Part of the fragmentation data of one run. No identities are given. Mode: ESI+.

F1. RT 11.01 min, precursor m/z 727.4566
62.985, 7 / 139.068, 8 / 158.963, 9 / 166.136, 8 / 221.090, 8 / 226.954, 15 / 243.169, 8 / 281.050, 7 / 285.172, 7 / 300.982, 8 / 320.855, 9 / 368.288, 7 / 455.396, 9 / 456.845, 9 / 685.439, 15 / 724.752, 8 / 725.623, 9 / 727.459, 100

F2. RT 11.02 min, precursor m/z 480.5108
135.082, 14 / 149.024, 27 / 204.112, 13 / 226.955, 19 / 257.264, 16 / 280.100, 16 / 296.891, 13 / 312.085, 15 / 329.185, 12 / 342.205, 16 / 414.210, 13 / 441.300, 100 / 442.298, 18 / 443.304, 14 / 465.182, 15 / 478.243, 20 / 478.786, 15 / 480.510, 95

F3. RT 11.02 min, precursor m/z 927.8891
226.949, 12 / 362.855, 5 / 362.925, 5 / 367.086, 5 / 391.224, 6 / 441.294, 4 / 472.961, 5 / 494.565, 100 / 495.569, 32 / 496.564, 10 / 509.350, 4 / 522.608, 6 / 538.847, 5 / 583.352, 4 / 719.909, 4 / 787.827, 7 / 883.268, 4 / 925.647, 6

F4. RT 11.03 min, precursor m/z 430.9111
127.146, 3 / 137.064, 3 / 149.023, 6 / 158.965, 11 / 159.923, 4 / 226.952, 100 / 227.131, 4 / 227.953, 6 / 247.204, 5 / 293.167, 3 / 294.939, 5 / 306.918, 3 / 362.926, 6 / 407.827, 4 / 429.175, 6 / 429.255, 7 / 429.266, 4 / 429.316, 16

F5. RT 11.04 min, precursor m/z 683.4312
142.058, 8 / 150.142, 8 / 175.108, 7 / 216.079, 7 / 226.950, 20 / 243.942, 8 / 283.226, 7 / 295.195, 7 / 329.188, 8 / 379.908, 11 / 381.232, 7 / 407.184, 8 / 612.365, 8 / 613.327, 10 / 663.439, 13 / 680.505, 8 / 681.410, 18 / 683.436, 100

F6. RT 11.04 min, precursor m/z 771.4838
158.963, 41 / 177.017, 9 / 197.972, 11 / 215.095, 10 / 226.953, 49 / 294.938, 10 / 294.966, 9 / 430.913, 35 / 484.351, 9 / 498.898, 20 / 566.888, 21 / 617.117, 11 / 634.879, 9 / 704.838, 10 / 767.514, 11 / 767.716, 15 / 769.525, 19 / 771.485, 100

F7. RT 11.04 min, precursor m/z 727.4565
158.965, 7 / 226.951, 19 / 243.953, 7 / 246.110, 8 / 247.301, 7 / 252.878, 12 / 294.941, 7 / 311.228, 7 / 323.097, 7 / 325.214, 8 / 495.577, 6 / 521.344, 7 / 522.926, 7 / 588.405, 7 / 614.583, 6 / 637.844, 6 / 685.439, 9 / 727.461, 100

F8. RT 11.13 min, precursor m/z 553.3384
155.108, 4 / 200.095, 4 / 266.705, 5 / 268.306, 4 / 397.234, 5 / 441.213, 8 / 442.217, 4 / 442.489, 4 / 457.339, 5 / 482.257, 4 / 497.280, 100 / 497.350, 4 / 497.406, 6 / 498.281, 44 / 499.283, 5 / 550.630, 17 / 551.355, 46 / 551.630, 4

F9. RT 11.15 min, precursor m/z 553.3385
219.796, 6 / 257.135, 8 / 265.962, 10 / 268.299, 6 / 282.310, 7 / 284.910, 6 / 301.210, 6 / 323.173, 6 / 324.290, 6 / 441.222, 9 / 497.284, 100 / 498.286, 37 / 499.282, 8 / 550.627, 24 / 551.260, 7 / 551.354, 51 / 551.628, 13 / 551.827, 11

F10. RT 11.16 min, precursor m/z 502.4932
151.126, 5 / 161.000, 6 / 163.003, 8 / 171.030, 6 / 184.892, 5 / 193.169, 5 / 195.066, 6 / 210.119, 5 / 226.952, 6 / 252.880, 5 / 320.862, 8 / 321.865, 7 / 343.200, 5 / 359.169, 6 / 359.202, 7 / 458.951, 6 / 500.520, 10 / 502.496, 100

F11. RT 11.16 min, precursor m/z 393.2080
116.054, 4 / 134.097, 10 / 149.020, 4 / 150.025, 5 / 226.954, 4 / 259.129, 4 / 323.264, 4 / 324.265, 4 / 325.215, 4 / 326.232, 5 / 362.185, 5 / 390.257, 6 / 391.233, 4 / 391.269, 8 / 391.322, 5 / 393.210, 100

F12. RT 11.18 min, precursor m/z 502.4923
180.119, 5 / 226.951, 12 / 227.954, 8 / 320.862, 9 / 333.131, 5 / 341.205, 5 / 384.707, 6 / 406.206, 5 / 412.285, 5 / 415.779, 6 / 437.237, 7 / 438.238, 7 / 458.946, 6 / 499.290, 7 / 500.221, 5 / 500.520, 6 / 500.835, 5 / 502.498, 100

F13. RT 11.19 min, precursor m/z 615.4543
136.112, 10 / 161.131, 9 / 173.095, 12 / 181.121, 9 / 207.038, 11 / 220.109, 9 / 243.185, 9 / 251.166, 10 / 273.153, 9 / 287.968, 9 / 356.068, 13 / 451.232, 9 / 477.339, 12 / 611.928, 10 / 612.401, 12 / 613.184, 19 / 613.341, 100 / 615.460, 12

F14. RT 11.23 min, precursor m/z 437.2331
117.020, 7 / 142.022, 6 / 184.887, 6 / 192.127, 5 / 212.081, 5 / 215.257, 5 / 216.928, 5 / 240.097, 7 / 242.275, 5 / 285.060, 5 / 300.965, 6 / 302.976, 7 / 371.167, 10 / 373.165, 6 / 434.197, 5 / 434.289, 8 / 435.290, 13 / 437.233, 100

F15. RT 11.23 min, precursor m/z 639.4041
129.989, 7 / 158.963, 11 / 226.950, 7 / 239.964, 7 / 265.954, 7 / 285.268, 7 / 306.158, 7 / 311.290, 11 / 371.157, 7 / 568.854, 7 / 569.314, 14 / 597.431, 7 / 606.905, 7 / 630.321, 7 / 635.709, 9 / 636.579, 9 / 637.383, 9 / 639.404, 100

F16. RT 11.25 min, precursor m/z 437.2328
122.103, 6 / 135.003, 7 / 171.065, 7 / 189.995, 7 / 232.985, 7 / 233.108, 6 / 252.873, 7 / 301.167, 9 / 317.125, 6 / 320.859, 7 / 335.147, 7 / 428.988, 9 / 434.127, 7 / 434.286, 15 / 435.126, 10 / 435.282, 11 / 435.359, 8 / 437.234, 100

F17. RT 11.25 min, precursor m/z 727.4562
107.085, 8 / 109.103, 7 / 150.132, 7 / 183.103, 8 / 226.949, 10 / 255.145, 7 / 283.078, 7 / 320.230, 7 / 350.191, 8 / 430.902, 7 / 456.202, 7 / 498.898, 7 / 663.478, 8 / 685.435, 10 / 686.432, 11 / 725.000, 7 / 725.455, 10 / 727.457, 100

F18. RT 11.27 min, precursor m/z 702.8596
158.966, 33 / 226.952, 77 / 265.974, 10 / 271.182, 9 / 294.937, 13 / 300.964, 10 / 362.924, 43 / 417.968, 9 / 430.913, 100 / 431.910, 15 / 498.903, 16 / 566.885, 28 / 634.874, 13 / 699.434, 10 / 699.470, 10 / 699.532, 11 / 700.146, 9 / 700.553, 14

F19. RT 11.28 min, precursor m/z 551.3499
122.096, 10 / 130.157, 16 / 156.103, 12 / 211.074, 10 / 218.114, 13 / 297.182, 10 / 298.339, 10 / 301.213, 10 / 464.511, 11 / 470.329, 10 / 481.264, 38 / 482.265, 19 / 506.564, 11 / 543.397, 10 / 548.347, 10 / 549.336, 21 / 549.397, 21 / 551.355, 100

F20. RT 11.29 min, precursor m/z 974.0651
158.965, 14 / 187.072, 8 / 226.950, 68 / 362.923, 18 / 494.565, 100 / 495.566, 26 / 496.575, 11 / 498.916, 7 / 505.893, 8 / 545.445, 7 / 609.846, 9 / 661.434, 8 / 702.852, 9 / 770.846, 11 / 838.833, 16 / 878.206, 7 / 910.755, 8 / 970.658, 10

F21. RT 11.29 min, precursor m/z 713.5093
158.964, 12 / 175.113, 8 / 226.948, 20 / 227.200, 7 / 273.165, 7 / 283.260, 7 / 329.210, 8 / 353.218, 10 / 371.159, 7 / 373.258, 9 / 383.247, 8 / 478.025, 8 / 491.388, 7 / 598.425, 11 / 710.616, 10 / 711.429, 19 / 711.479, 15 / 713.516, 100

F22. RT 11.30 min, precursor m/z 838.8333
133.084, 9 / 197.972, 9 / 226.951, 100 / 288.160, 11 / 294.933, 16 / 362.927, 24 / 371.161, 11 / 430.912, 20 / 453.326, 9 / 498.894, 14 / 566.885, 30 / 623.108, 9 / 634.872, 17 / 702.860, 23 / 771.480, 10 / 772.883, 9 / 836.586, 13 / 837.185, 9

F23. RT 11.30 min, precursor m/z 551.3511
122.101, 7 / 130.159, 7 / 200.095, 9 / 215.103, 7 / 282.320, 13 / 287.141, 7 / 371.177, 10 / 385.092, 7 / 481.259, 21 / 482.271, 7 / 488.270, 8 / 508.568, 8 / 517.326, 8 / 537.410, 7 / 548.356, 8 / 548.832, 7 / 549.387, 19 / 551.352, 100

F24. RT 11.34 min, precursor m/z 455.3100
146.020, 5 / 228.267, 4 / 315.163, 6 / 320.866, 5 / 329.142, 4 / 329.197, 4 / 352.098, 4 / 370.266, 4 / 385.182, 9 / 390.273, 5 / 412.312, 7 / 413.265, 8 / 419.260, 5 / 431.284, 7 / 452.302, 7 / 452.519, 43 / 453.524, 18 / 455.313, 100

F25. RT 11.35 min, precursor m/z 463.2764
150.023, 31 / 158.964, 23 / 162.991, 25 / 173.074, 23 / 199.994, 28 / 221.093, 28 / 226.950, 100 / 232.979, 23 / 307.197, 23 / 389.205, 33 / 391.115, 26 / 393.211, 55 / 394.215, 30 / 415.260, 29 / 421.335, 25 / 460.300, 25 / 460.452, 25 / 461.363, 37

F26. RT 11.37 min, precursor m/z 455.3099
158.963, 9 / 182.896, 9 / 209.188, 11 / 235.058, 9 / 252.881, 8 / 286.164, 8 / 315.154, 13 / 352.295, 9 / 408.841, 9 / 413.256, 16 / 414.271, 9 / 419.249, 10 / 452.518, 23 / 453.213, 16 / 453.311, 10 / 453.519, 40 / 453.809, 11 / 455.311, 100

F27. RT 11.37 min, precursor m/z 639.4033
185.134, 12 / 227.951, 11 / 235.134, 12 / 239.167, 12 / 254.203, 14 / 282.316, 13 / 325.014, 11 / 333.939, 12 / 341.186, 12 / 362.925, 12 / 430.916, 10 / 507.143, 14 / 569.312, 20 / 605.638, 11 / 636.482, 18 / 637.533, 17 / 637.670, 13 / 639.406, 100

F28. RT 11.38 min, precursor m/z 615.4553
174.093, 12 / 193.085, 10 / 198.996, 11 / 213.242, 11 / 227.141, 11 / 243.936, 12 / 259.125, 10 / 345.275, 16 / 415.321, 20 / 433.291, 11 / 473.347, 10 / 492.196, 10 / 569.373, 11 / 584.338, 10 / 611.938, 11 / 612.345, 11 / 613.344, 100 / 615.461, 63

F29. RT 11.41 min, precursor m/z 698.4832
158.964, 18 / 167.107, 10 / 226.952, 100 / 242.933, 13 / 245.138, 11 / 265.958, 16 / 271.083, 10 / 294.940, 12 / 429.282, 12 / 430.916, 49 / 498.896, 13 / 566.887, 21 / 634.881, 13 / 670.232, 12 / 694.499, 15 / 696.009, 10 / 696.656, 12 / 698.484, 86

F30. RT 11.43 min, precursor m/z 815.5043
109.064, 11 / 129.996, 12 / 158.965, 17 / 175.072, 11 / 200.949, 12 / 226.951, 11 / 227.096, 10 / 242.896, 11 / 242.924, 13 / 259.096, 13 / 309.987, 15 / 345.216, 10 / 362.928, 16 / 443.985, 11 / 456.853, 11 / 485.352, 10 / 812.526, 11 / 815.515, 100

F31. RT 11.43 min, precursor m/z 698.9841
142.003, 10 / 151.131, 9 / 158.965, 20 / 215.092, 11 / 226.951, 100 / 257.109, 10 / 277.100, 10 / 341.082, 11 / 362.925, 24 / 426.306, 9 / 429.269, 11 / 430.916, 56 / 549.431, 10 / 566.885, 47 / 575.539, 10 / 697.364, 15 / 697.447, 23 / 698.987, 44

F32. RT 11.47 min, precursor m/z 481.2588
167.104, 7 / 226.952, 7 / 228.240, 9 / 229.140, 7 / 259.247, 6 / 261.234, 9 / 265.961, 7 / 289.178, 7 / 311.973, 8 / 319.149, 7 / 381.147, 6 / 397.151, 7 / 441.298, 47 / 442.303, 14 / 461.289, 6 / 462.495, 6 / 478.283, 7 / 481.261, 100

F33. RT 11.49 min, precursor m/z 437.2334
113.101, 5 / 117.087, 4 / 172.168, 4 / 191.100, 4 / 226.957, 4 / 234.051, 4 / 283.973, 4 / 335.209, 4 / 351.157, 4 / 369.197, 4 / 371.164, 6 / 374.265, 5 / 388.854, 4 / 434.215, 4 / 434.290, 11 / 435.213, 4 / 435.291, 7 / 437.234, 100

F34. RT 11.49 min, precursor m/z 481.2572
174.945, 7 / 187.064, 9 / 226.948, 8 / 231.077, 9 / 244.947, 8 / 343.218, 8 / 348.042, 8 / 413.253, 7 / 415.283, 7 / 441.299, 59 / 442.302, 26 / 443.319, 9 / 447.295, 7 / 454.292, 8 / 477.777, 7 / 479.316, 9 / 479.362, 8 / 481.260, 100

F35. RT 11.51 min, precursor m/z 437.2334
116.060, 5 / 165.014, 4 / 233.981, 6 / 300.959, 6 / 315.151, 7 / 320.867, 7 / 371.245, 5 / 374.258, 6 / 375.273, 10 / 389.176, 5 / 408.964, 4 / 434.226, 4 / 434.288, 16 / 434.388, 5 / 434.666, 5 / 435.222, 4 / 435.294, 8 / 437.235, 100

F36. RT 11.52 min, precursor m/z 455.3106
166.089, 10 / 183.103, 9 / 188.039, 11 / 189.020, 11 / 252.877, 9 / 270.281, 10 / 275.109, 9 / 323.039, 8 / 326.914, 11 / 329.136, 17 / 331.181, 9 / 373.204, 9 / 436.319, 10 / 452.517, 63 / 453.237, 11 / 453.337, 10 / 453.521, 54 / 455.311, 100

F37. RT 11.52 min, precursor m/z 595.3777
90.980, 12 / 111.042, 12 / 158.962, 13 / 226.950, 11 / 256.968, 9 / 294.936, 10 / 325.217, 9 / 362.930, 17 / 492.544, 11 / 494.542, 9 / 525.289, 32 / 526.293, 10 / 527.281, 13 / 538.587, 13 / 548.283, 13 / 558.533, 11 / 593.508, 12 / 595.380, 100

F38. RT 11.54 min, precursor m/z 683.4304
136.125, 7 / 150.127, 7 / 226.952, 12 / 263.168, 7 / 333.943, 7 / 389.860, 7 / 396.216, 7 / 479.210, 8 / 495.319, 8 / 498.904, 8 / 516.521, 8 / 520.323, 7 / 599.361, 7 / 613.445, 8 / 615.320, 7 / 637.484, 9 / 681.471, 8 / 683.432, 100

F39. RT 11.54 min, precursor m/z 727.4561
248.957, 6 / 306.225, 6 / 313.180, 7 / 323.215, 7 / 379.924, 9 / 483.336, 7 / 500.367, 8 / 524.950, 7 / 592.808, 7 / 659.367, 7 / 685.449, 10 / 685.495, 8 / 687.437, 8 / 724.515, 13 / 725.448, 8 / 725.588, 9 / 725.661, 9 / 727.462, 100

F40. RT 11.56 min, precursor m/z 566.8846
113.059, 10 / 123.139, 20 / 158.962, 24 / 226.953, 100 / 282.319, 29 / 287.165, 14 / 292.964, 12 / 294.937, 20 / 311.924, 11 / 341.337, 11 / 362.926, 55 / 382.321, 11 / 402.001, 10 / 430.915, 35 / 510.555, 12 / 520.587, 11 / 536.281, 10 / 565.354, 17

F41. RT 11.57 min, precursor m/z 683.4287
158.960, 6 / 226.951, 13 / 241.116, 8 / 241.181, 6 / 265.968, 6 / 278.929, 9 / 297.975, 6 / 333.950, 6 / 357.063, 7 / 362.927, 6 / 385.237, 6 / 397.171, 7 / 415.337, 6 / 447.902, 6 / 515.883, 6 / 615.463, 6 / 681.486, 12 / 683.434, 100

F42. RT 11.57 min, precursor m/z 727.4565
158.971, 7 / 178.980, 7 / 205.956, 7 / 250.879, 6 / 265.962, 6 / 295.162, 6 / 300.964, 6 / 333.165, 7 / 362.919, 11 / 484.395, 7 / 511.247, 7 / 565.339, 6 / 592.865, 7 / 658.377, 9 / 685.426, 12 / 686.449, 7 / 725.444, 13 / 727.459, 100

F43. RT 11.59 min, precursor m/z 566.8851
122.099, 15 / 130.161, 15 / 136.111, 14 / 158.962, 67 / 200.070, 16 / 217.263, 19 / 226.952, 68 / 267.274, 16 / 287.168, 14 / 294.937, 27 / 362.925, 100 / 399.212, 15 / 430.910, 46 / 431.910, 18 / 510.540, 15 / 564.377, 14 / 565.326, 33 / 565.366, 16

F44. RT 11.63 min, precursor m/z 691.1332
158.964, 9 / 209.042, 6 / 226.953, 20 / 301.065, 6 / 301.223, 5 / 352.908, 8 / 373.090, 7 / 374.102, 6 / 375.125, 6 / 459.921, 6 / 525.293, 6 / 554.419, 6 / 687.506, 11 / 688.182, 11 / 689.187, 7 / 689.407, 10 / 689.526, 9 / 691.136, 100

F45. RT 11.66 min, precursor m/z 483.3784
205.081, 46 / 213.088, 9 / 226.946, 8 / 273.126, 7 / 413.257, 8 / 432.814, 9 / 441.300, 45 / 441.383, 10 / 442.297, 13 / 442.991, 7 / 443.289, 7 / 453.275, 9 / 465.413, 9 / 480.504, 10 / 481.261, 100 / 481.316, 8 / 481.519, 12 / 483.379, 46

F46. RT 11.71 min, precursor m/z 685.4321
207.032, 8 / 223.062, 15 / 226.951, 10 / 257.126, 5 / 265.970, 7 / 281.048, 12 / 282.062, 5 / 297.084, 8 / 299.065, 6 / 355.070, 18 / 356.069, 6 / 357.070, 7 / 371.098, 19 / 373.095, 12 / 429.091, 7 / 430.098, 5 / 683.434, 61 / 685.433, 100

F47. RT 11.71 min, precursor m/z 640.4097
108.083, 14 / 139.966, 16 / 159.966, 13 / 216.931, 13 / 220.114, 15 / 226.952, 21 / 283.261, 12 / 309.282, 14 / 329.241, 13 / 364.937, 13 / 385.111, 13 / 502.982, 13 / 515.233, 15 / 557.252, 15 / 569.316, 22 / 573.244, 13 / 638.381, 21 / 640.412, 100

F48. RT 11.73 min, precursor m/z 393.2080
133.958, 4 / 149.025, 6 / 158.963, 6 / 168.042, 5 / 172.122, 5 / 226.955, 10 / 256.964, 4 / 260.729, 5 / 265.958, 6 / 275.136, 4 / 277.107, 5 / 287.154, 4 / 327.112, 5 / 371.089, 5 / 390.182, 4 / 391.110, 4 / 391.260, 6 / 393.210, 100

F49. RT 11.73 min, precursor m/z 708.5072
158.966, 9 / 439.203, 26 / 440.204, 11 / 474.404, 8 / 495.265, 100 / 496.267, 20 / 497.269, 10 / 498.266, 12 / 551.327, 54 / 552.332, 27 / 553.351, 10 / 573.087, 8 / 607.391, 17 / 663.456, 77 / 664.458, 25 / 665.448, 9 / 706.737, 8 / 708.510, 84

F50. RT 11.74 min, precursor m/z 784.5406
107.071, 8 / 122.096, 100 / 123.097, 8 / 125.107, 10 / 158.962, 8 / 226.951, 23 / 323.967, 7 / 362.929, 10 / 430.912, 6 / 448.230, 6 / 461.297, 6 / 498.890, 11 / 515.893, 6 / 551.331, 6 / 664.449, 6 / 719.530, 6 / 781.521, 6 / 784.542, 7

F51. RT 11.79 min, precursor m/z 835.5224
158.969, 5 / 173.079, 100 / 174.080, 15 / 175.085, 4 / 175.122, 3 / 210.990, 4 / 226.952, 20 / 255.239, 3 / 289.178, 3 / 430.913, 10 / 498.900, 8 / 566.888, 10 / 634.878, 4 / 685.438, 9 / 686.431, 5 / 702.871, 6 / 771.479, 3 / 835.517, 4

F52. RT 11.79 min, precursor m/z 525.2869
227.257, 7 / 254.285, 7 / 257.101, 10 / 278.297, 7 / 282.312, 9 / 283.312, 10 / 321.278, 7 / 321.853, 7 / 325.070, 9 / 329.177, 7 / 389.137, 7 / 424.154, 7 / 456.308, 7 / 522.310, 8 / 522.596, 81 / 523.599, 24 / 523.642, 11 / 525.287, 100

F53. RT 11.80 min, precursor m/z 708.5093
383.140, 4 / 439.202, 17 / 440.208, 7 / 495.266, 71 / 496.270, 17 / 497.272, 4 / 551.328, 35 / 552.333, 12 / 607.390, 18 / 608.397, 5 / 663.455, 91 / 664.458, 42 / 665.463, 13 / 708.513, 100

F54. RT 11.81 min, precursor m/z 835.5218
158.965, 8 / 173.079, 100 / 174.080, 14 / 175.123, 3 / 176.142, 4 / 226.952, 26 / 227.957, 5 / 294.937, 4 / 362.928, 8 / 430.909, 8 / 498.905, 8 / 566.888, 13 / 567.891, 4 / 685.442, 5 / 702.863, 9 / 831.564, 4 / 831.621, 4 / 833.568, 6

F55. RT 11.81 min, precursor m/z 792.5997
125.108, 11 / 130.159, 100 / 131.119, 9 / 131.161, 14 / 134.094, 13 / 136.112, 79 / 226.953, 14 / 304.162, 9 / 320.864, 12 / 463.282, 27 / 463.789, 18 / 464.273, 10 / 572.949, 9 / 608.790, 9 / 685.431, 21 / 727.452, 15 / 789.514, 14 / 792.602, 20

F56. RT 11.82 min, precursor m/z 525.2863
198.224, 7 / 228.955, 8 / 254.285, 10 / 256.964, 9 / 270.316, 9 / 274.159, 9 / 325.056, 8 / 387.188, 7 / 388.862, 7 / 455.271, 10 / 481.242, 8 / 481.403, 7 / 490.303, 8 / 522.596, 46 / 522.831, 8 / 523.280, 9 / 523.600, 20 / 525.287, 100

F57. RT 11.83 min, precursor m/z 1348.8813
238.124, 10 / 266.965, 9 / 363.928, 9 / 386.938, 9 / 398.850, 12 / 431.254, 9 / 447.927, 9 / 472.983, 9 / 634.882, 15 / 685.239, 11 / 685.431, 100 / 685.510, 12 / 686.433, 31 / 687.439, 14 / 721.340, 9 / 797.789, 10 / 978.745, 10 / 1348.885, 18

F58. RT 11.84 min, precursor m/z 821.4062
131.053, 7 / 133.100, 7 / 157.097, 8 / 158.094, 7 / 160.137, 8 / 161.111, 13 / 162.123, 11 / 164.146, 8 / 226.950, 19 / 365.216, 8 / 434.281, 10 / 460.323, 9 / 493.278, 8 / 566.877, 7 / 685.432, 100 / 686.440, 32 / 687.437, 16 / 737.480, 8

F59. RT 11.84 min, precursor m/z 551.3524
108.949, 7 / 124.075, 7 / 219.132, 8 / 226.954, 8 / 254.287, 13 / 255.292, 7 / 296.320, 8 / 309.177, 10 / 371.089, 8 / 413.444, 9 / 464.529, 11 / 481.172, 8 / 481.257, 19 / 482.270, 7 / 483.256, 9 / 489.141, 7 / 508.564, 7 / 551.353, 100

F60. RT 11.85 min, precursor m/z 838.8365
158.967, 15 / 173.078, 100 / 174.082, 18 / 175.116, 18 / 176.143, 13 / 226.950, 79 / 265.957, 14 / 294.941, 12 / 329.170, 9 / 362.927, 16 / 430.915, 17 / 498.900, 13 / 566.890, 40 / 634.875, 15 / 685.429, 9 / 686.430, 16 / 702.864, 17 / 771.489, 13

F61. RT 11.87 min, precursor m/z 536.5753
129.989, 9 / 226.950, 4 / 254.283, 7 / 265.964, 13 / 268.301, 5 / 284.293, 10 / 362.937, 4 / 465.241, 6 / 469.293, 4 / 470.328, 4 / 477.368, 4 / 482.528, 7 / 500.303, 4 / 529.371, 4 / 533.572, 10 / 534.357, 4 / 534.578, 17 / 536.577, 100

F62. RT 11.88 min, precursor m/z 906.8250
158.965, 15 / 226.951, 100 / 245.099, 45 / 247.113, 16 / 283.266, 28 / 362.927, 18 / 513.282, 11 / 566.879, 12 / 573.806, 12 / 605.891, 11 / 625.262, 14 / 634.868, 16 / 702.853, 21 / 770.841, 21 / 838.840, 12 / 903.559, 47 / 904.571, 14 / 906.838, 13

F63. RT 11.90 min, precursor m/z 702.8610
129.990, 14 / 158.962, 40 / 226.952, 63 / 294.941, 20 / 362.928, 51 / 429.834, 12 / 430.916, 100 / 431.918, 28 / 495.268, 11 / 498.904, 14 / 566.891, 25 / 567.891, 10 / 634.887, 12 / 635.510, 14 / 639.435, 12 / 657.473, 12 / 700.534, 11 / 700.772, 19

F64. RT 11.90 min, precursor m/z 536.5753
122.105, 9 / 198.053, 7 / 265.962, 19 / 268.297, 14 / 271.120, 7 / 276.209, 7 / 282.308, 14 / 283.319, 7 / 284.299, 19 / 362.918, 7 / 401.933, 9 / 455.310, 7 / 532.802, 8 / 533.365, 13 / 533.578, 10 / 534.386, 7 / 534.588, 12 / 536.576, 100

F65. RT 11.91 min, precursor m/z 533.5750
151.018, 29 / 158.962, 87 / 189.083, 31 / 194.024, 29 / 226.951, 84 / 253.143, 29 / 259.121, 31 / 265.961, 34 / 282.285, 31 / 284.294, 66 / 298.968, 32 / 367.146, 31 / 406.256, 31 / 408.783, 30 / 427.135, 29 / 442.275, 29 / 530.399, 36 / 533.575, 100

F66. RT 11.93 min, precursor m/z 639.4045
159.965, 7 / 207.096, 7 / 226.955, 12 / 227.131, 7 / 283.261, 10 / 296.187, 7 / 311.310, 8 / 312.197, 7 / 312.302, 8 / 396.920, 7 / 497.282, 8 / 507.150, 11 / 553.129, 7 / 569.313, 9 / 636.497, 10 / 637.377, 10 / 637.497, 9 / 639.406, 100

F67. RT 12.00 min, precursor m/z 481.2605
199.158, 6 / 226.963, 9 / 227.143, 5 / 254.281, 5 / 299.126, 5 / 376.277, 5 / 379.174, 6 / 380.229, 5 / 411.229, 8 / 420.269, 6 / 441.299, 29 / 442.294, 14 / 442.337, 7 / 444.319, 5 / 461.283, 5 / 478.274, 5 / 479.293, 5 / 481.261, 100

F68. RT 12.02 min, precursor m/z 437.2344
174.059, 7 / 215.085, 8 / 223.966, 7 / 232.981, 9 / 243.948, 10 / 273.060, 9 / 303.989, 11 / 321.135, 8 / 367.181, 7 / 371.155, 7 / 434.245, 7 / 434.295, 28 / 434.418, 9 / 435.197, 7 / 435.291, 12 / 435.342, 8 / 435.430, 9 / 437.236, 100

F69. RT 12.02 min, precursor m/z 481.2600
184.892, 6 / 284.264, 5 / 345.903, 5 / 413.260, 5 / 417.146, 5 / 441.297, 23 / 442.295, 9 / 442.321, 7 / 447.282, 6 / 478.247, 8 / 478.486, 6 / 478.517, 6 / 479.245, 5 / 479.273, 13 / 479.331, 5 / 479.392, 6 / 479.531, 10 / 481.262, 100

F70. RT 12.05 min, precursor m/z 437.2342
146.986, 4 / 158.971, 3 / 165.014, 4 / 184.887, 4 / 198.115, 4 / 216.919, 4 / 243.116, 3 / 282.319, 3 / 300.968, 4 / 367.109, 3 / 371.174, 6 / 374.266, 6 / 377.263, 4 / 397.250, 4 / 416.286, 6 / 434.289, 11 / 435.292, 9 / 437.235, 100

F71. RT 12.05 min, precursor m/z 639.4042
116.051, 8 / 158.963, 11 / 185.042, 7 / 200.974, 8 / 226.949, 18 / 255.244, 9 / 256.234, 8 / 283.264, 7 / 310.305, 7 / 339.207, 7 / 401.937, 14 / 436.858, 7 / 521.598, 8 / 565.959, 7 / 569.314, 12 / 570.311, 10 / 637.376, 10 / 639.408, 100

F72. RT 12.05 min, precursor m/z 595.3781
158.963, 14 / 176.068, 9 / 226.950, 35 / 254.282, 9 / 280.296, 9 / 291.222, 9 / 294.936, 9 / 362.923, 8 / 388.960, 9 / 492.553, 9 / 509.267, 9 / 525.293, 14 / 527.350, 9 / 547.270, 10 / 550.596, 16 / 592.371, 9 / 593.242, 8 / 595.378, 100

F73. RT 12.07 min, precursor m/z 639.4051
110.994, 7 / 121.035, 7 / 163.107, 7 / 226.949, 7 / 261.134, 11 / 283.260, 9 / 311.290, 7 / 345.020, 7 / 362.938, 9 / 364.936, 9 / 463.278, 7 / 513.288, 7 / 514.266, 7 / 520.572, 9 / 569.311, 18 / 636.368, 7 / 637.021, 9 / 639.407, 100

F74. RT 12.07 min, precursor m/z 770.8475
158.964, 51 / 226.950, 100 / 294.938, 34 / 361.234, 14 / 362.925, 30 / 430.912, 61 / 431.925, 16 / 455.388, 15 / 461.036, 14 / 498.898, 77 / 499.901, 15 / 541.423, 20 / 566.891, 54 / 634.877, 48 / 635.894, 22 / 639.882, 17 / 767.748, 17 / 768.733, 18

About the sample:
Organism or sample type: Cyanobacteria
Instrument: maXis
Preparation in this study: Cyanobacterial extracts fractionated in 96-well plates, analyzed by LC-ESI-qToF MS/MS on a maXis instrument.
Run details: method: LC-ESI-qToF MS/MS, maXis
Study: Cyanobacteria
